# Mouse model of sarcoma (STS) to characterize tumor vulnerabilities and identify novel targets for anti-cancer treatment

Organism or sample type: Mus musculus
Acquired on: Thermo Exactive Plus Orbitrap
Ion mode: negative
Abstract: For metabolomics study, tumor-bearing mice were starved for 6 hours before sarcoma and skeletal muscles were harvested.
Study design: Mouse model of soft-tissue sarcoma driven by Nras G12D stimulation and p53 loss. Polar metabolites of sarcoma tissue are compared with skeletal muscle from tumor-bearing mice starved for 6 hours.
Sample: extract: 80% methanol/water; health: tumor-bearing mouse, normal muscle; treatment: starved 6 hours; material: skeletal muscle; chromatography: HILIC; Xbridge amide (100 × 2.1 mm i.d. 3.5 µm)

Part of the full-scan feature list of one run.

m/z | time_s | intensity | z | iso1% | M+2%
508.964 | 559 | 1.4e6 | 1 | 13 | 8
649.012 | 559 | 1.3e6 | 1 | 19 | 9
590.968 | 559 | 1.3e6 | 1 | 17 | 9
672.973 | 559 | 9.9e5 | 1 | 14 | -
524.995 | 559 | 8.6e5 | 1 | 17 | 20
731.016 | 559 | 8.1e5 | 1 | 23 | 14
630.962 | 559 | 4.8e5 | 1 | 25 | -
712.967 | 559 | 3.8e5 | 1 | 29 | 29
141.017 | 560 | 1.5e8 | 1 | 5 | -
223.020 | 560 | 2.1e7 | 1 | 7 | 2
754.979 | 560 | 6.0e5 | 1 | 20 | 11
836.983 | 560 | 4.1e5 | 1 | 23 | -
469.029 | 561 | 1.0e7 | 1 | 15 | 3
551.032 | 561 | 5.3e6 | 1 | 15 | 4
633.038 | 561 | 2.5e6 | 1 | 21 | 5
715.042 | 561 | 1.3e6 | 1 | 22 | -
821.007 | 561 | 5.4e5 | 1 | 26 | -
797.046 | 561 | 4.2e5 | 1 | 23 | -
305.023 | 563 | 3.1e7 | 1 | 9 | 2
387.027 | 563 | 2.2e7 | 1 | 12 | 3
345.016 | 563 | 9.0e6 | 1 | 9 | 6
427.019 | 563 | 4.3e6 | 1 | 13 | 6
492.991 | 563 | 2.8e6 | 1 | 13 | 3
574.995 | 563 | 2.3e6 | 1 | 17 | 5
509.022 | 563 | 2.0e6 | 1 | 14 | 13
656.999 | 563 | 1.6e6 | 1 | 15 | 5
739.003 | 563 | 9.9e5 | 1 | 19 | -
141.023 | 563 | 9.2e5 | - | - | -
282.958 | 563 | 7.2e5 | - | - | -
455.014 | 563 | 6.0e5 | 1 | 14 | -
680.962 | 563 | 5.1e5 | 1 | 20 | -
696.993 | 563 | 4.9e5 | 1 | 33 | 14
591.026 | 563 | 4.2e5 | 1 | 18 | 49
410.988 | 564 | 4.7e6 | 1 | 10 | -
263.013 | 564 | 4.6e6 | - | - | -
181.009 | 564 | 4.2e6 | 1 | 4 | 3
328.985 | 564 | 3.9e6 | 1 | 8 | 2
127.001 | 564 | 2.3e6 | 1 | 4 | -
143.021 | 564 | 1.3e6 | 1 | 4 | -
368.977 | 564 | 1.1e6 | - | - | -
373.011 | 564 | 1.0e6 | 1 | 12 | -
141.011 | 564 | 1.0e6 | - | - | -
450.980 | 564 | 9.4e5 | 1 | 12 | 16
291.008 | 564 | 9.1e5 | 1 | 10 | -
614.989 | 564 | 8.3e5 | 1 | 25 | 8
532.983 | 564 | 8.3e5 | 1 | 14 | 14
178.973 | 564 | 5.2e5 | - | - | -
364.961 | 564 | 5.0e5 | 1 | 8 | -
141.024 | 564 | 4.8e5 | - | - | -
209.004 | 564 | 4.3e5 | - | - | -
598.955 | 564 | 4.0e5 | 1 | 13 | -
246.981 | 565 | 4.6e6 | 1 | 6 | 3
286.974 | 568 | 1.2e6 | 1 | 5 | 10
141.011 | 568 | 5.0e5 | - | - | -
204.971 | 570 | 1.2e6 | 1 | 4 | 5
270.943 | 571 | 3.8e5 | 1 | 4 | -
154.062 | 573 | 1.1e6 | 1 | 7 | -
176.984 | 573 | 7.3e5 | - | - | -
220.945 | 573 | 3.8e5 | 1 | 4 | 9
134.047 | 586 | 6.5e5 | 1 | 6 | -
174.993 | 627 | 5.5e5 | - | - | -
145.098 | 637 | 9.6e6 | 1 | 0 | -
146.102 | 637 | 6.3e5 | 1 | 3 | -
154.062 | 641 | 4.2e5 | - | - | -
131.083 | 642 | 1.2e6 | 1 | 5 | -
173.104 | 644 | 2.9e6 | 1 | 7 | -
